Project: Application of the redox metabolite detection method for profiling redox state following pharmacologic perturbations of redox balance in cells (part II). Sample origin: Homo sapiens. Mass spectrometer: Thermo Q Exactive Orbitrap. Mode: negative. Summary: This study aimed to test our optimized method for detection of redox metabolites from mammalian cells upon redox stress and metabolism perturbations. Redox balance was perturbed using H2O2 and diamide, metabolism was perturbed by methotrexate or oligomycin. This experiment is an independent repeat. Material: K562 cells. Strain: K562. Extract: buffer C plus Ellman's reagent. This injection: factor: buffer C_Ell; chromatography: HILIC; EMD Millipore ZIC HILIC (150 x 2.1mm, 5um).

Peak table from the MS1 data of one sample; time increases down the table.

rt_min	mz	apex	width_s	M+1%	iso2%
3.35	363.109	1.7e5	17	-	-
3.35	211.061	1.7e5	11	-	-
3.35	398.002	1.5e5	26	-	-
3.35	130.087	1.2e5	30	-	-
3.35	458.876	1.1e5	11	-	-
3.35	239.060	1.0e5	6	-	-
3.35	493.998	1.0e5	6	-	-
3.35	449.970	1.0e5	43	-	-
3.35	268.127	9.4e4	9	-	-
3.35	301.995	9.1e4	11	-	-
3.35	364.112	7.9e4	6	-	-
3.35	277.119	7.4e4	9	-	-
3.35	335.017	6.6e4	11	-	-
3.37	270.008	1.2e5	10	-	-
3.39	398.952	7.3e5	21	-	-
3.39	167.989	6.0e5	21	-	-
3.39	260.923	4.8e5	33	-	-
3.39	204.981	3.3e5	13	-	-
3.39	309.108	2.3e5	5	-	-
3.39	575.093	2.3e5	13	-	-
3.39	321.985	1.6e5	15	-	-
3.39	230.138	1.1e5	13	-	-
3.39	232.119	1.1e5	13	-	-
3.39	168.013	1.1e5	11	-	-
3.39	202.963	9.7e4	13	-	-
3.39	273.125	8.4e4	11	-	-
3.39	464.894	7.6e4	6	-	-
3.39	303.108	7.0e4	11	-	-
3.39	492.875	6.7e4	9	-	-
3.39	230.995	6.5e4	9	-	-
3.39	242.005	6.4e4	6	-	-
3.39	371.067	6.3e4	6	-	-
3.39	343.095	6.3e4	9	-	-
3.41	694.895	6.1e4	6	-	-
3.43	150.986	7.9e5	19	-	-
3.43	267.091	3.1e5	19	-	-
3.43	276.980	2.7e5	15	-	-
3.43	191.020	2.6e5	21	-	-
3.43	226.018	2.3e5	18	-	-
3.43	117.019	2.2e5	26	-	-
3.43	465.901	1.7e5	13	-	-
3.43	488.912	1.5e5	17	-	-
3.43	163.062	1.5e5	45	-	-
3.43	96.999	1.4e5	21	-	-
3.43	672.911	9.5e4	13	-	-
3.43	309.959	9.3e4	11	-	-
3.43	595.206	7.0e4	9	-	-
3.43	231.135	6.3e4	9	-	-
3.46	351.103	1.2e6	30	-	-
3.46	124.991	1.1e6	13	-	-
3.46	275.988	4.5e5	13	-	-
3.46	89.024	4.2e5	75	-	-
3.46	898.851	2.8e5	11	-	-
3.46	200.966	2.7e5	19	-	-
3.46	167.994	2.6e5	13	-	-
3.46	307.961	2.6e5	18	-	-
3.46	373.084	1.4e5	17	-	-
3.46	161.009	1.4e5	9	-	-
3.46	151.999	1.3e5	9	-	-
3.46	151.993	1.1e5	60	-	-
3.46	321.975	1.0e5	6	-	-
3.46	320.102	8.6e4	9	-	-
3.46	401.953	7.3e4	13	-	-
3.46	298.047	6.2e4	9	-	-
3.50	448.919	9.2e5	26	-	-
3.50	552.936	2.8e5	10	-	-
3.50	277.120	1.1e5	9	-	-
3.52	281.089	1.3e5	11	-	-
3.53	255.089	8.1e5	18	13	-
3.53	118.005	3.2e5	86	-	-
3.53	352.106	3.0e5	8	-	-
3.53	169.014	2.4e5	11	-	-
3.53	145.051	2.2e5	13	-	-
3.53	427.171	2.1e5	4	-	-
3.53	426.994	1.8e5	6	-	-
3.53	105.046	1.8e5	9	-	-
3.53	133.042	1.7e5	21	-	-
3.53	427.902	1.5e5	9	-	-
3.53	99.009	1.4e5	21	-	-
3.53	353.099	1.2e5	6	-	-
3.53	404.166	1.1e5	23	-	-
3.53	450.915	1.1e5	10	-	-
3.53	265.148	1.1e5	20	-	-
3.53	354.962	1.0e5	4	-	-
3.53	319.599	9.4e4	4	-	-
3.57	153.989	4.9e5	11	-	-
3.57	233.155	2.8e5	11	-	-
3.57	242.177	1.3e5	11	-	-
3.57	459.327	1.2e5	6	-	-
3.57	264.160	1.1e5	11	-	-
3.59	427.019	1.7e5	11	-	-
3.60	111.020	1.1e6	13	-	-
3.60	143.108	8.8e5	53	-	-
3.60	150.056	8.2e5	13	-	-
3.60	229.135	6.0e5	28	-	-
3.60	152.983	4.9e5	13	-	-
3.60	427.910	3.0e5	17	-	-
3.60	268.046	3.0e5	16	-	-
3.60	412.967	2.9e5	13	-	-
3.60	322.980	2.5e5	22	-	-
3.60	125.012	2.1e5	11	-	-
3.60	413.960	2.0e5	17	-	-
3.64	856.884	8.8e5	17	-	-
3.64	152.982	7.0e5	11	-	-
3.64	153.007	6.4e5	21	-	-
3.64	290.957	6.1e5	22	-	-
3.64	166.051	3.7e5	13	-	-
3.64	200.956	3.5e5	17	-	-
3.64	157.962	2.6e5	13	-	-
3.64	312.172	1.9e5	11	-	-
3.64	449.922	1.9e5	23	-	-
3.64	253.217	1.8e5	4	-	-
3.67	340.954	1.1e6	21	13	-
3.67	92.014	9.1e5	23	-	-
3.67	138.968	9.0e5	28	-	-
3.67	109.983	7.2e5	19	-	-
3.67	136.994	6.3e5	86	-	-
3.67	106.736	5.8e5	23	-	-
3.67	342.599	4.5e5	6	-	-
3.67	527.864	4.1e5	23	-	-
3.67	127.968	3.9e5	15	-	-
3.67	404.929	3.8e5	18	-	-
3.67	167.959	3.8e5	19	-	-
3.67	98.991	3.5e5	13	-	-
3.67	308.959	3.4e5	9	-	-
3.67	109.987	3.4e5	17	-	-
3.67	120.009	3.2e5	36	-	-
3.67	126.990	3.1e5	17	-	-
3.67	229.130	2.4e5	6	-	-
3.67	638.028	1.7e5	15	-	-
3.67	450.916	1.5e5	6	-	-
3.71	91.022	1.1e6	34	-	-
3.71	152.996	8.1e5	9	-	-
3.71	155.963	8.0e5	19	-	-
3.71	155.976	7.9e5	26	-	-
3.71	115.076	6.0e5	36	-	-
3.71	111.986	3.6e5	17	-	-
3.71	528.859	2.8e5	19	-	-
3.71	524.867	1.8e5	6	-	-
3.71	235.170	1.8e5	6	-	-
3.73	339.961	1.0e6	21	18	15
3.75	426.899	8.4e5	18	-	-
3.75	141.955	7.9e5	15	-	-
3.75	139.964	7.1e5	21	-	-
3.75	302.967	6.9e5	20	-	-
3.75	108.975	4.5e5	19	-	-
3.75	426.985	4.2e5	15	-	-
3.75	80.980	3.5e5	17	-	-
3.75	83.991	3.4e5	21	-	-
3.75	426.698	2.2e5	6	-	-
3.76	333.092	9.0e5	19	-	-
3.76	296.956	7.9e4	8	-	-
3.78	844.898	8.3e5	8	-	-
3.78	185.969	6.4e5	19	-	-
3.78	95.014	4.8e5	19	-	-
3.78	366.970	3.9e5	10	-	-
3.78	111.009	3.6e5	15	-	-
3.82	282.252	3.2e5	8	-	-
3.82	263.955	2.8e5	17	-	-
3.82	394.875	2.6e5	8	-	-
3.85	157.077	8.4e5	11	-	-
3.85	291.949	6.4e5	25	-	-
3.85	335.947	4.1e5	15	-	-
3.85	262.983	4.0e5	10	-	-
3.89	399.960	5.3e5	8	-	-
3.96	105.022	9.8e5	19	-	-
3.99	259.963	1.0e6	4	-	-
4.03	257.937	1.0e6	11	-	-
4.03	257.952	1.0e6	11	-	-
4.06	235.977	9.4e5	10	-	-
4.38	258.548	1.0e6	17	-	-
4.42	233.987	1.0e6	8	-	-
4.44	258.497	3.9e5	8	-	-
4.77	258.548	7.7e5	6	-	-
4.81	258.089	7.6e5	9	-	-
4.84	278.984	4.7e5	6	-	-
4.88	382.965	1.1e6	13	-	-
4.88	395.170	9.8e5	4	-	-
4.88	395.054	7.5e5	4	-	-
4.88	305.979	3.9e5	4	-	-
4.90	494.891	9.9e5	35	-	-
4.91	178.992	6.5e5	19	-	-
4.95	257.955	5.8e5	4	-	-
4.95	165.019	5.3e5	9	-	-
4.95	394.762	5.2e5	5	-	-
4.95	227.202	5.2e5	8	-	-
4.95	372.958	3.6e5	6	-	-
4.98	395.175	7.4e5	13	-	-
4.98	283.264	4.5e5	26	-	-
4.98	395.016	4.2e5	13	-	-
4.98	243.990	2.7e5	6	-	-
5.02	257.868	4.0e5	9	-	-
5.02	394.751	3.0e5	15	-	-
5.02	278.984	2.1e5	15	-	-
5.04	255.233	8.5e5	52	-	-
5.04	306.968	3.8e5	17	-	-
5.05	142.051	5.3e5	9	-	-
5.05	235.121	3.3e5	7	-	-
5.05	592.002	2.9e5	12	-	-
5.05	587.997	2.7e5	11	-	-
